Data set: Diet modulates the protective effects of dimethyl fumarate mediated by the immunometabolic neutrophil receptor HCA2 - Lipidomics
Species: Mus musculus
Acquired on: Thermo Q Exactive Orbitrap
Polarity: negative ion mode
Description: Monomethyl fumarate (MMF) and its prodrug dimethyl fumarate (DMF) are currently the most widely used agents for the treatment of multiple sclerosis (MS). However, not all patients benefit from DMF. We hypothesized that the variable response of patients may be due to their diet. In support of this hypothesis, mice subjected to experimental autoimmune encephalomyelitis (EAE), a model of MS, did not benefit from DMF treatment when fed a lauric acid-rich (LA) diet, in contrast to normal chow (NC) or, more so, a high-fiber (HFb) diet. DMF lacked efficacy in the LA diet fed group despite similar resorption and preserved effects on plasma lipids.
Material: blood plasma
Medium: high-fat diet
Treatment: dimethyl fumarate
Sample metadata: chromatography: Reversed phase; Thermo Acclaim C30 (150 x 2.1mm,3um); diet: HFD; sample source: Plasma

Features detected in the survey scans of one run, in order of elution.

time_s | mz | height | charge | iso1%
717 | 1576.1896 | 1.2e5 | 1 | 99
717 | 1221.5504 | 1.2e5 | - | -
717 | 832.5701 | 1.2e5 | - | -
717 | 1847.1717 | 1.0e5 | 1 | 73
717 | 1288.5366 | 1.0e5 | - | -
717 | 1712.1870 | 9.8e4 | 1 | 70
717 | 879.5580 | 9.6e4 | - | -
717 | 1646.1825 | 9.3e4 | - | -
717 | 1940.1621 | 8.1e4 | - | -
717 | 946.5418 | 7.1e4 | - | -
717 | 1206.5013 | 6.8e4 | - | -
720 | 686.5748 | 4.3e5 | 1 | 49
720 | 846.6169 | 3.5e5 | - | -
720 | 640.5690 | 2.6e5 | - | -
720 | 1138.5141 | 1.4e5 | - | -
720 | 990.5734 | 1.2e5 | 1 | 52
720 | 892.6460 | 1.1e5 | 1 | 80
720 | 982.5532 | 1.0e5 | 1 | 56
720 | 1035.5605 | 1.0e5 | - | -
720 | 1164.5217 | 5.1e4 | - | -
723 | 926.5730 | 3.5e5 | 1 | 59
723 | 1128.5588 | 3.4e5 | 1 | 60
723 | 909.6418 | 1.9e5 | 1 | 44
723 | 1196.5465 | 1.9e5 | 1 | 75
723 | 815.6329 | 1.7e5 | - | -
723 | 1680.2238 | 1.4e5 | 1 | 108
723 | 1748.2162 | 1.1e5 | 1 | 108
723 | 1816.2028 | 9.5e4 | 1 | 102
723 | 1014.5348 | 8.4e4 | - | -
723 | 1058.5589 | 8.2e4 | - | -
723 | 1942.1552 | 7.8e4 | 1 | 77
723 | 1534.8647 | 7.8e4 | 1 | 72
723 | 1615.2076 | 7.4e4 | - | -
723 | 1875.1633 | 7.1e4 | - | -
723 | 780.5600 | 6.9e4 | - | -
723 | 1009.5768 | 5.7e4 | - | -
723 | 1886.1773 | 5.4e4 | - | -
723 | 984.5305 | 4.8e4 | - | -
723 | 1077.5630 | 4.8e4 | - | -
726 | 752.5624 | 7.4e5 | 1 | 45
726 | 808.5880 | 5.0e5 | 1 | 52
726 | 1004.5862 | 4.8e5 | 1 | 58
726 | 858.5860 | 4.2e5 | 1 | 64
726 | 1072.5740 | 2.9e5 | 1 | 57
726 | 994.5584 | 2.6e5 | 1 | 62
726 | 1062.5441 | 1.7e5 | 1 | 55
726 | 1264.5319 | 1.3e5 | 1 | 54
726 | 674.5153 | 9.7e4 | - | -
726 | 762.5434 | 8.7e4 | - | -
726 | 1332.5210 | 7.0e4 | - | -
726 | 1072.5100 | 5.7e4 | - | -
726 | 1274.4893 | 5.2e4 | - | -
726 | 1334.4979 | 4.3e4 | - | -
729 | 1140.5630 | 1.8e5 | 1 | 64
729 | 905.6789 | 1.7e5 | 1 | 63
729 | 1130.5319 | 1.2e5 | 1 | 60
729 | 1208.5502 | 1.1e5 | 1 | 60
729 | 786.6130 | 8.3e4 | - | -
729 | 1276.5391 | 6.4e4 | 1 | 75
729 | 1198.5214 | 6.0e4 | 1 | 98
729 | 1266.5052 | 5.5e4 | 1 | 75
729 | 1400.5107 | 4.8e4 | - | -
731 | 860.5462 | 7.3e5 | 1 | 55
731 | 928.5341 | 3.8e5 | 1 | 58
731 | 996.5216 | 2.5e5 | 1 | 63
731 | 1064.5073 | 1.5e5 | 1 | 75
731 | 772.6338 | 1.1e5 | - | -
731 | 876.6607 | 1.1e5 | - | -
731 | 1102.5431 | 1.1e5 | 1 | 59
731 | 1170.5307 | 8.8e4 | 1 | 41
731 | 1132.4914 | 8.3e4 | - | -
731 | 818.6299 | 7.3e4 | - | -
731 | 885.6042 | 6.8e4 | - | -
731 | 1200.4758 | 6.8e4 | - | -
731 | 1126.5502 | 4.9e4 | - | -
734 | 889.5846 | 2.7e5 | 1 | 54
734 | 768.5203 | 1.4e5 | 1 | 47
734 | 836.5452 | 1.1e5 | 1 | 46
734 | 520.9117 | 6.0e4 | - | -
734 | 938.4904 | 5.4e4 | - | -
734 | 394.8915 | 5.2e4 | - | -
734 | 588.8997 | 4.9e4 | - | -
734 | 757.5961 | 4.6e4 | - | -
734 | 1238.5157 | 4.2e4 | - | -
736 | 912.5393 | 5.3e5 | 1 | 49
736 | 980.5268 | 3.7e5 | 1 | 57
736 | 1048.5148 | 2.3e5 | 1 | 52
736 | 1116.5020 | 1.3e5 | - | -
739 | 866.6313 | 6.9e5 | 1 | 58
739 | 832.4468 | 2.8e5 | - | -
739 | 738.5111 | 2.4e5 | 1 | 47
739 | 956.6782 | 1.9e5 | 1 | 62
739 | 902.5581 | 1.3e5 | 1 | 51
739 | 854.5572 | 9.4e4 | - | -
739 | 934.6187 | 9.1e4 | - | -
739 | 1038.5385 | 5.5e4 | - | -
739 | 890.6330 | 3.7e4 | - | -
742 | 814.5999 | 5.2e5 | 1 | 51
742 | 976.5901 | 3.2e5 | 1 | 44
742 | 1184.5479 | 8.9e4 | 1 | 74
742 | 990.5391 | 7.2e4 | - | -
742 | 986.5446 | 6.6e4 | - | -
742 | 1126.5159 | 6.5e4 | - | -
742 | 677.4933 | 5.6e4 | - | -
742 | 1113.5682 | 5.3e4 | - | -
745 | 1481.3930 | 6.4e5 | 1 | 58
745 | 954.5096 | 6.2e5 | 1 | 51
745 | 780.5939 | 5.9e5 | 1 | 44
745 | 908.6026 | 5.7e5 | 1 | 58
745 | 896.4767 | 4.7e5 | 1 | 50
745 | 982.6935 | 3.4e5 | 1 | 60
745 | 764.5274 | 3.1e5 | 1 | 39
745 | 870.6700 | 3.0e5 | 1 | 46
745 | 1588.1693 | 2.2e5 | 1 | 117
745 | 2280.4930 | 2.0e5 | 1 | 116
745 | 835.5254 | 1.7e5 | - | -
745 | 1682.2400 | 1.6e5 | 1 | 94
745 | 964.4658 | 1.6e5 | - | -
745 | 1116.5600 | 1.5e5 | 1 | 57
745 | 1656.1495 | 1.5e5 | 1 | 112
745 | 1522.9026 | 1.3e5 | 1 | 111
745 | 872.5974 | 1.2e5 | 1 | 75
745 | 1750.2258 | 1.2e5 | 1 | 71
745 | 1534.8054 | 1.0e5 | - | -
745 | 1678.2390 | 9.3e4 | 1 | 111
745 | 926.6522 | 9.2e4 | 1 | 62
745 | 1481.0499 | 9.2e4 | 1 | 97
745 | 1724.1438 | 9.0e4 | 1 | 125
745 | 1619.1482 | 8.7e4 | - | -
745 | 2348.4820 | 8.5e4 | - | -
745 | 1547.1617 | 8.4e4 | - | -
745 | 1032.4517 | 8.2e4 | - | -
745 | 1644.2159 | 7.6e4 | - | -
745 | 1050.6787 | 7.5e4 | - | -
745 | 1792.1259 | 7.2e4 | 1 | 100
745 | 876.4938 | 6.9e4 | - | -
745 | 854.6298 | 6.1e4 | - | -
745 | 311.2021 | 5.5e4 | - | -
745 | 888.6332 | 5.4e4 | - | -
745 | 1630.8841 | 5.3e4 | - | -
745 | 1886.1924 | 4.4e4 | 1 | 118
745 | 1100.4422 | 4.4e4 | - | -
749 | 1616.8659 | 6.2e5 | 1 | 97
749 | 980.5850 | 4.7e5 | 1 | 55
749 | 1086.5887 | 4.1e5 | 1 | 69
749 | 1048.5734 | 3.2e5 | 1 | 46
749 | 1022.4977 | 3.0e5 | 1 | 48
749 | 1549.3799 | 2.6e5 | - | -
749 | 2318.5054 | 2.3e5 | 1 | 139
749 | 1514.8841 | 2.3e5 | 2 | 144
749 | 896.6404 | 2.2e5 | - | -
749 | 824.6644 | 2.0e5 | - | -
749 | 1684.8565 | 1.8e5 | 1 | 109
749 | 1583.3754 | 1.6e5 | - | -
749 | 1044.5762 | 1.5e5 | 1 | 62
749 | 1181.7606 | 1.4e5 | 2 | 94
749 | 1090.4833 | 1.4e5 | 1 | 59
749 | 808.5067 | 1.3e5 | 1 | 47
749 | 1028.5554 | 1.3e5 | 1 | 54
749 | 1562.8977 | 1.2e5 | 1 | 85
749 | 1096.5431 | 1.1e5 | 1 | 62
749 | 1720.2503 | 1.1e5 | 1 | 94
749 | 378.1541 | 1.1e5 | - | -
749 | 2278.5091 | 9.8e4 | - | -
749 | 1481.7391 | 9.5e4 | 3 | 150
749 | 2386.4900 | 9.3e4 | 1 | 159
749 | 370.2248 | 8.3e4 | - | -
749 | 1818.2123 | 8.1e4 | 1 | 96
749 | 294.1796 | 7.7e4 | - | -
749 | 1250.2483 | 7.6e4 | - | -
749 | 940.5848 | 7.3e4 | - | -
749 | 2455.4845 | 7.2e4 | - | -
749 | 1695.2328 | 7.1e4 | - | -
749 | 848.5828 | 7.0e4 | - | -
749 | 1058.5266 | 7.0e4 | - | -
749 | 870.5507 | 6.8e4 | - | -
749 | 964.6302 | 6.8e4 | - | -
749 | 844.6944 | 6.7e4 | - | -
749 | 1158.4690 | 6.6e4 | - | -
749 | 1008.5715 | 6.4e4 | - | -
749 | 1789.2386 | 6.4e4 | - | -
749 | 861.5975 | 6.1e4 | - | -
749 | 1815.2176 | 5.3e4 | - | -
749 | 1076.5628 | 4.6e4 | - | -
749 | 1110.5521 | 4.5e4 | - | -
749 | 1232.5164 | 4.4e4 | - | -
749 | 409.3121 | 4.0e4 | - | -
749 | 903.5121 | 4.0e4 | - | -
752 | 1464.8985 | 3.0e5 | 1 | 81
752 | 780.5574 | 3.0e5 | 1 | 57
752 | 1154.5762 | 2.3e5 | 1 | 68
752 | 1222.5627 | 1.3e5 | 1 | 75
752 | 1164.5333 | 1.1e5 | 1 | 48
752 | 1112.5621 | 1.0e5 | - | -
752 | 1032.6177 | 6.4e4 | - | -
752 | 1252.5354 | 5.6e4 | - | -
755 | 1290.5508 | 7.6e4 | 1 | 66
758 | 897.6352 | 6.5e5 | 1 | 50
758 | 810.6050 | 3.5e5 | 1 | 51
758 | 965.6230 | 3.1e5 | 1 | 47
